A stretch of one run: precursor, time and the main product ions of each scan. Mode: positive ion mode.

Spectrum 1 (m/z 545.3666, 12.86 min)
mz:106.0364, ab:6
mz:149.9515, ab:6
mz:188.0982, ab:6
mz:193.1323, ab:6
mz:333.1769, ab:23
mz:334.1788, ab:8
mz:359.2049, ab:8
mz:399.2502, ab:6
mz:503.7736, ab:6
mz:505.3166, ab:12
mz:517.3280, ab:6
mz:531.2639, ab:7
mz:542.1858, ab:8
mz:545.3661, ab:100

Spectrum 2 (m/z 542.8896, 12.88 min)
mz:113.1245, ab:47
mz:127.1448, ab:49
mz:133.0735, ab:48
mz:184.8825, ab:70
mz:221.1329, ab:48
mz:299.0361, ab:48
mz:331.1971, ab:71
mz:333.1817, ab:100
mz:333.2344, ab:59
mz:353.8226, ab:48
mz:365.2422, ab:48
mz:461.5209, ab:61
mz:540.1949, ab:76
mz:541.1980, ab:76

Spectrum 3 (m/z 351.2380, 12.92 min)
mz:124.9998, ab:32
mz:148.0827, ab:30
mz:151.0753, ab:37
mz:151.1046, ab:29
mz:157.0531, ab:30
mz:170.9875, ab:33
mz:184.0695, ab:68
mz:184.9811, ab:32
mz:228.2353, ab:33
mz:230.1316, ab:54
mz:240.0662, ab:38
mz:271.0394, ab:34
mz:284.2862, ab:100
mz:349.1683, ab:39

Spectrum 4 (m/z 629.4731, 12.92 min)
mz:167.0262, ab:10
mz:184.8865, ab:9
mz:194.1099, ab:8
mz:264.2593, ab:10
mz:283.9016, ab:10
mz:284.8013, ab:9
mz:349.0226, ab:10
mz:358.7444, ab:9
mz:370.2425, ab:8
mz:421.2326, ab:8
mz:495.2736, ab:14
mz:497.4125, ab:9
mz:500.1115, ab:8
mz:629.4725, ab:100

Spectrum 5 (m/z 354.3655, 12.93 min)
mz:115.9583, ab:7
mz:130.1179, ab:4
mz:145.0123, ab:5
mz:149.0907, ab:4
mz:169.8615, ab:4
mz:170.1051, ab:4
mz:172.1753, ab:5
mz:184.0738, ab:5
mz:214.2123, ab:4
mz:226.2046, ab:4
mz:284.2914, ab:44
mz:285.2835, ab:8
mz:323.7680, ab:5
mz:354.3655, ab:100

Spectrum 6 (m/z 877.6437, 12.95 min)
mz:184.0662, ab:4
mz:253.0751, ab:4
mz:271.0961, ab:4
mz:286.2826, ab:4
mz:306.9880, ab:4
mz:341.0972, ab:4
mz:343.2150, ab:4
mz:373.1225, ab:5
mz:373.7487, ab:4
mz:393.8877, ab:4
mz:466.7219, ab:4
mz:517.6197, ab:4
mz:874.8277, ab:4
mz:877.6445, ab:100

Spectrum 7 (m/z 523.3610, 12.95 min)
mz:121.0160, ab:10
mz:171.9950, ab:9
mz:184.0847, ab:11
mz:184.8841, ab:8
mz:222.1985, ab:9
mz:245.1288, ab:8
mz:268.8263, ab:10
mz:279.1339, ab:10
mz:304.9553, ab:9
mz:310.9641, ab:10
mz:347.9967, ab:8
mz:389.2621, ab:9
mz:411.0336, ab:9
mz:523.3581, ab:100

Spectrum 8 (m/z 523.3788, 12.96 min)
mz:184.0755, ab:13
mz:229.0037, ab:8
mz:258.9736, ab:8
mz:280.9457, ab:8
mz:282.3168, ab:8
mz:290.1658, ab:9
mz:294.9631, ab:9
mz:331.2051, ab:8
mz:340.1873, ab:10
mz:361.2962, ab:8
mz:402.2445, ab:9
mz:412.7129, ab:8
mz:481.2817, ab:9
mz:523.3804, ab:100

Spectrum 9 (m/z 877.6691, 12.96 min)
mz:190.9060, ab:4
mz:272.1595, ab:4
mz:285.3038, ab:5
mz:291.0706, ab:4
mz:375.1993, ab:3
mz:377.1693, ab:4
mz:385.1402, ab:3
mz:401.1409, ab:3
mz:425.3999, ab:4
mz:470.1700, ab:3
mz:572.3624, ab:3
mz:603.5148, ab:3
mz:652.2073, ab:3
mz:877.6680, ab:100

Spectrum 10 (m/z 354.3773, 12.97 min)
mz:102.0912, ab:11
mz:109.1006, ab:12
mz:115.9650, ab:16
mz:118.9840, ab:11
mz:156.9734, ab:11
mz:184.0710, ab:13
mz:231.1414, ab:12
mz:259.2136, ab:11
mz:284.2968, ab:22
mz:285.3046, ab:27
mz:286.3044, ab:12
mz:295.1714, ab:19
mz:314.8171, ab:12
mz:354.3776, ab:100

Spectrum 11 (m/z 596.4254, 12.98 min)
mz:112.0625, ab:6
mz:171.0061, ab:6
mz:177.1586, ab:7
mz:188.1122, ab:6
mz:199.1221, ab:7
mz:226.8850, ab:6
mz:286.2245, ab:6
mz:289.1658, ab:7
mz:345.1791, ab:6
mz:350.0428, ab:6
mz:385.2573, ab:8
mz:455.4219, ab:6
mz:564.4152, ab:6
mz:596.4264, ab:100

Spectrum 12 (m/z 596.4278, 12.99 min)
mz:157.1204, ab:8
mz:184.8881, ab:9
mz:210.9067, ab:10
mz:257.1981, ab:9
mz:274.2032, ab:8
mz:303.8263, ab:9
mz:322.3492, ab:9
mz:327.3434, ab:9
mz:333.1977, ab:13
mz:334.2049, ab:9
mz:371.2363, ab:10
mz:377.2264, ab:11
mz:391.1122, ab:8
mz:596.4244, ab:100

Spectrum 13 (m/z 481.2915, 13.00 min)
mz:152.0443, ab:6
mz:173.0998, ab:7
mz:176.0729, ab:10
mz:201.0002, ab:7
mz:233.1676, ab:8
mz:294.9324, ab:7
mz:301.1367, ab:7
mz:313.0280, ab:7
mz:330.0643, ab:7
mz:341.7656, ab:6
mz:348.2007, ab:9
mz:357.7346, ab:7
mz:366.8031, ab:6
mz:481.2899, ab:100

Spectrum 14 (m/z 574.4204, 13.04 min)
mz:94.0644, ab:9
mz:146.9138, ab:9
mz:149.9629, ab:9
mz:165.0975, ab:9
mz:166.0925, ab:10
mz:197.0909, ab:9
mz:363.2119, ab:9
mz:373.3279, ab:9
mz:413.2936, ab:15
mz:419.2255, ab:9
mz:456.9865, ab:9
mz:563.4036, ab:13
mz:572.0551, ab:10
mz:574.4186, ab:100

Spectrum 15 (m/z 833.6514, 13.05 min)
mz:111.0500, ab:5
mz:157.1077, ab:5
mz:175.1364, ab:8
mz:184.0787, ab:15
mz:185.0819, ab:7
mz:290.8408, ab:6
mz:329.2569, ab:6
mz:336.7399, ab:5
mz:351.0452, ab:5
mz:389.2651, ab:6
mz:494.6632, ab:5
mz:497.1864, ab:5
mz:795.9156, ab:5
mz:833.6547, ab:100

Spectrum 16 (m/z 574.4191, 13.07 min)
mz:133.0890, ab:11
mz:164.0288, ab:11
mz:168.0218, ab:13
mz:182.8923, ab:10
mz:182.9972, ab:11
mz:185.0141, ab:12
mz:284.8230, ab:19
mz:314.2043, ab:11
mz:337.2358, ab:12
mz:441.2861, ab:10
mz:486.6843, ab:12
mz:563.3985, ab:12
mz:572.0412, ab:10
mz:574.4238, ab:100

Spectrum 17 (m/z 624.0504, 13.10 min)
mz:393.9794, ab:5
mz:478.0033, ab:6
mz:540.0206, ab:13
mz:558.0299, ab:5
mz:622.0451, ab:100

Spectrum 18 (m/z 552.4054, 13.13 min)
mz:157.1225, ab:11
mz:169.1626, ab:16
mz:184.8919, ab:10
mz:220.9127, ab:10
mz:241.2620, ab:13
mz:289.1751, ab:10
mz:311.1816, ab:10
mz:433.2476, ab:11
mz:441.3241, ab:13
mz:446.0930, ab:11
mz:513.7927, ab:11
mz:549.4844, ab:10
mz:550.6444, ab:12
mz:552.4083, ab:100

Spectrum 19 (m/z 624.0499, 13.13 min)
mz:478.0028, ab:7
mz:540.0212, ab:14
mz:622.0466, ab:100

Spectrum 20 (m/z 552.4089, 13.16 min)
mz:115.0764, ab:10
mz:142.9416, ab:15
mz:180.0062, ab:11
mz:186.8956, ab:8
mz:217.0567, ab:11
mz:284.8264, ab:15
mz:348.2132, ab:9
mz:399.1150, ab:9
mz:409.2413, ab:9
mz:458.3306, ab:13
mz:495.2738, ab:10
mz:509.3301, ab:11
mz:550.6455, ab:21
mz:552.4064, ab:100

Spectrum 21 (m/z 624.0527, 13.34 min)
mz:478.0046, ab:6
mz:540.0225, ab:15
mz:622.0496, ab:100

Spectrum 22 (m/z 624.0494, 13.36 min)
mz:478.0018, ab:4
mz:540.0200, ab:10
mz:558.0291, ab:5
mz:622.0461, ab:100

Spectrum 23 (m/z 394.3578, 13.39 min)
mz:106.0710, ab:1
mz:119.0746, ab:1
mz:121.1091, ab:1
mz:133.0966, ab:1
mz:134.1000, ab:12
mz:135.1032, ab:3
mz:164.0876, ab:1
mz:167.0411, ab:1
mz:173.0155, ab:1
mz:284.3350, ab:1
mz:322.2595, ab:5
mz:323.2683, ab:6
mz:324.2755, ab:1
mz:394.3588, ab:100

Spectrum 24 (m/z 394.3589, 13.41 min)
mz:134.1000, ab:17
mz:135.1028, ab:1
mz:322.2625, ab:5
mz:323.2679, ab:4
mz:324.2735, ab:1
mz:394.3589, ab:100

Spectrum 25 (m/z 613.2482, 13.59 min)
mz:125.1008, ab:7
mz:158.9642, ab:5
mz:189.0990, ab:7
mz:190.9057, ab:5
mz:212.9930, ab:5
mz:255.1081, ab:5
mz:283.2731, ab:5
mz:335.1546, ab:5
mz:517.0552, ab:5
mz:522.4343, ab:5
mz:590.9024, ab:6
mz:607.2836, ab:5
mz:611.3708, ab:5
mz:613.2505, ab:100

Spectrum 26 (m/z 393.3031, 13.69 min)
mz:134.0970, ab:100
mz:149.0278, ab:65
mz:151.0438, ab:37
mz:158.9700, ab:38
mz:167.0371, ab:38
mz:177.0294, ab:39
mz:184.0831, ab:42
mz:184.8903, ab:36
mz:191.0328, ab:39
mz:199.0328, ab:44
mz:251.2404, ab:39
mz:253.9035, ab:50
mz:300.1274, ab:37
mz:393.3074, ab:87

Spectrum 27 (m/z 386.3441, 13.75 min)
mz:139.1125, ab:7
mz:153.1265, ab:8
mz:163.1512, ab:7
mz:174.1048, ab:6
mz:181.0898, ab:7
mz:184.8864, ab:9
mz:287.1475, ab:7
mz:300.1599, ab:7
mz:321.2140, ab:7
mz:370.3044, ab:10
mz:371.3129, ab:10
mz:372.3078, ab:9
mz:372.3577, ab:6
mz:386.3457, ab:100

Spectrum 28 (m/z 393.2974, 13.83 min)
mz:119.0712, ab:61
mz:138.9753, ab:60
mz:149.0241, ab:57
mz:150.9803, ab:58
mz:172.0816, ab:61
mz:177.0081, ab:65
mz:181.0533, ab:61
mz:221.0544, ab:72
mz:221.7850, ab:61
mz:243.0681, ab:59
mz:322.2561, ab:100
mz:323.2197, ab:61
mz:323.2636, ab:70
mz:393.2936, ab:72

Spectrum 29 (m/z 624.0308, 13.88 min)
mz:477.9876, ab:6
mz:540.0031, ab:15
mz:558.0140, ab:6
mz:622.0265, ab:100

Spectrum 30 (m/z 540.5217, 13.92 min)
mz:184.1971, ab:13
mz:184.8823, ab:12
mz:254.2776, ab:15
mz:256.2591, ab:73
mz:264.2615, ab:91
mz:265.2616, ab:23
mz:266.2760, ab:47
mz:267.2790, ab:11
mz:282.2734, ab:14
mz:284.2896, ab:100
mz:285.2911, ab:12
mz:522.5131, ab:70
mz:523.5156, ab:38
mz:524.5184, ab:10

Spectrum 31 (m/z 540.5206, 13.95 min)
mz:111.1121, ab:18
mz:123.1102, ab:19
mz:175.0047, ab:23
mz:240.2624, ab:35
mz:252.2606, ab:20
mz:256.2559, ab:88
mz:257.2591, ab:26
mz:264.2604, ab:63
mz:266.2794, ab:60
mz:284.2868, ab:100
mz:285.2916, ab:25
mz:302.2972, ab:24
mz:522.5111, ab:75
mz:523.5073, ab:31

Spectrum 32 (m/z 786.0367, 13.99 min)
mz:173.1498, ab:33
mz:210.1134, ab:22
mz:228.8649, ab:23
mz:234.9643, ab:23
mz:261.9850, ab:29
mz:284.8102, ab:71
mz:300.8212, ab:22
mz:342.7603, ab:22
mz:371.1338, ab:23
mz:385.9137, ab:21
mz:462.6700, ab:24
mz:626.8354, ab:27
mz:783.6984, ab:23
mz:786.0439, ab:100

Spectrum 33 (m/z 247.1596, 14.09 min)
mz:107.0554, ab:22
mz:123.8671, ab:8
mz:124.0832, ab:100
mz:129.9031, ab:13
mz:129.9303, ab:9
mz:131.0588, ab:8
mz:148.0796, ab:36
mz:148.1032, ab:8
mz:173.0736, ab:9
mz:179.1164, ab:8
mz:189.1040, ab:8
mz:205.1065, ab:9
mz:207.1498, ab:13
mz:231.1521, ab:10

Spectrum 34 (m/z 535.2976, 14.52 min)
mz:103.9085, ab:13
mz:111.0521, ab:14
mz:111.1107, ab:14
mz:160.9660, ab:13
mz:180.9056, ab:14
mz:184.9813, ab:15
mz:203.0417, ab:13
mz:256.0392, ab:13
mz:326.9457, ab:13
mz:329.2031, ab:16
mz:343.2138, ab:24
mz:533.3066, ab:13
mz:533.4566, ab:15
mz:535.2971, ab:100

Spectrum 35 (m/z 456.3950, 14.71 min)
mz:119.0126, ab:9
mz:182.9526, ab:8
mz:184.8719, ab:7
mz:184.9680, ab:9
mz:207.1192, ab:10
mz:250.1463, ab:7
mz:255.0447, ab:9
mz:261.1290, ab:9
mz:261.9551, ab:8
mz:286.0703, ab:8
mz:298.2359, ab:8
mz:341.2389, ab:7
mz:454.4067, ab:7
mz:456.3949, ab:100

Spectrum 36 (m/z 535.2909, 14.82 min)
mz:158.9600, ab:12
mz:162.9885, ab:12
mz:170.0521, ab:10
mz:241.0353, ab:10
mz:263.0854, ab:10
mz:301.1261, ab:10
mz:354.9557, ab:10
mz:380.1291, ab:12
mz:389.2126, ab:10
mz:401.2326, ab:10
mz:426.7696, ab:10
mz:443.1768, ab:10
mz:528.0170, ab:12
mz:535.2916, ab:100

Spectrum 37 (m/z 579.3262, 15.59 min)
mz:158.9608, ab:12
mz:180.9790, ab:16
mz:184.8857, ab:11
mz:235.0006, ab:12
mz:241.0325, ab:11
mz:273.1753, ab:11
mz:327.2121, ab:19
mz:346.0298, ab:14
mz:373.2154, ab:16
mz:395.2012, ab:12
mz:415.0880, ab:11
mz:551.3281, ab:11
mz:577.3395, ab:23
mz:579.3265, ab:100

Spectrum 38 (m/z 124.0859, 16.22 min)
mz:52.0598, ab:5
mz:56.0460, ab:3
mz:68.9559, ab:5
mz:77.9696, ab:4
mz:106.0612, ab:4
mz:107.0608, ab:14
mz:108.0633, ab:7
mz:109.0838, ab:4
mz:110.0780, ab:4
mz:117.9470, ab:4
mz:120.0808, ab:4
mz:122.0786, ab:4
mz:122.0953, ab:3
mz:124.0842, ab:100

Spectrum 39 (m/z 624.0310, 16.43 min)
mz:477.9880, ab:6
mz:540.0049, ab:14
mz:558.0156, ab:5
mz:622.0290, ab:100

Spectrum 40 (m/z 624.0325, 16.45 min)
mz:477.9886, ab:5
mz:540.0052, ab:12
mz:622.0287, ab:100

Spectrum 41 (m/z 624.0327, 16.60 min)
mz:477.9886, ab:5
mz:540.0058, ab:14
mz:558.0169, ab:5
mz:622.0288, ab:100

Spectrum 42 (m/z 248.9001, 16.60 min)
mz:97.9671, ab:18
mz:115.9582, ab:100
mz:124.0849, ab:24
mz:133.9701, ab:17
mz:156.8868, ab:15
mz:163.1265, ab:17
mz:165.1129, ab:19
mz:165.9133, ab:27
mz:174.9008, ab:14
mz:191.8810, ab:17
mz:192.9117, ab:17
mz:199.9247, ab:14
mz:201.8772, ab:15
mz:208.8961, ab:14

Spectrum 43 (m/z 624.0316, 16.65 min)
mz:477.9877, ab:5
mz:540.0050, ab:12
mz:622.0291, ab:100

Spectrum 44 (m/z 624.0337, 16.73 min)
mz:477.9883, ab:5
mz:540.0057, ab:12
mz:622.0287, ab:100

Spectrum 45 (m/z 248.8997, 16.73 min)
mz:110.9754, ab:12
mz:113.9634, ab:29
mz:115.9582, ab:100
mz:124.0832, ab:12
mz:131.9787, ab:12
mz:133.9706, ab:35
mz:155.0591, ab:14
mz:156.8870, ab:19
mz:167.9161, ab:18
mz:174.8999, ab:18
mz:190.8693, ab:15
mz:210.8744, ab:12
mz:214.9641, ab:13
mz:224.9274, ab:15

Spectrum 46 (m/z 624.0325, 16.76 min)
mz:477.9883, ab:5
mz:540.0045, ab:12
mz:622.0286, ab:100

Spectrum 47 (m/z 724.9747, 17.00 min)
mz:105.0001, ab:12
mz:149.9412, ab:13
mz:172.8564, ab:14
mz:264.8730, ab:17
mz:637.9451, ab:15
mz:681.9502, ab:18
mz:683.9456, ab:34
mz:701.9587, ab:100
mz:702.9541, ab:34
mz:703.9551, ab:46
mz:704.9583, ab:23
mz:711.9580, ab:21
mz:713.9442, ab:14
mz:724.9811, ab:14

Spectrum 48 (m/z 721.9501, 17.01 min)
mz:94.9097, ab:15
mz:202.0663, ab:16
mz:240.1260, ab:15
mz:264.8722, ab:19
mz:336.8072, ab:19
mz:382.0154, ab:17
mz:498.4127, ab:18
mz:578.9435, ab:16
mz:582.1093, ab:18
mz:622.0350, ab:18
mz:640.8145, ab:19
mz:683.9389, ab:33
mz:701.9592, ab:100
mz:711.9575, ab:18

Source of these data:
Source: Homo sapiens
MS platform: maXis
Method: aqueous extract, maXis
Material: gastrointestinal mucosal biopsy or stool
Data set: Human dataset
Tags: Human, Gastrointestinal tract
Accession: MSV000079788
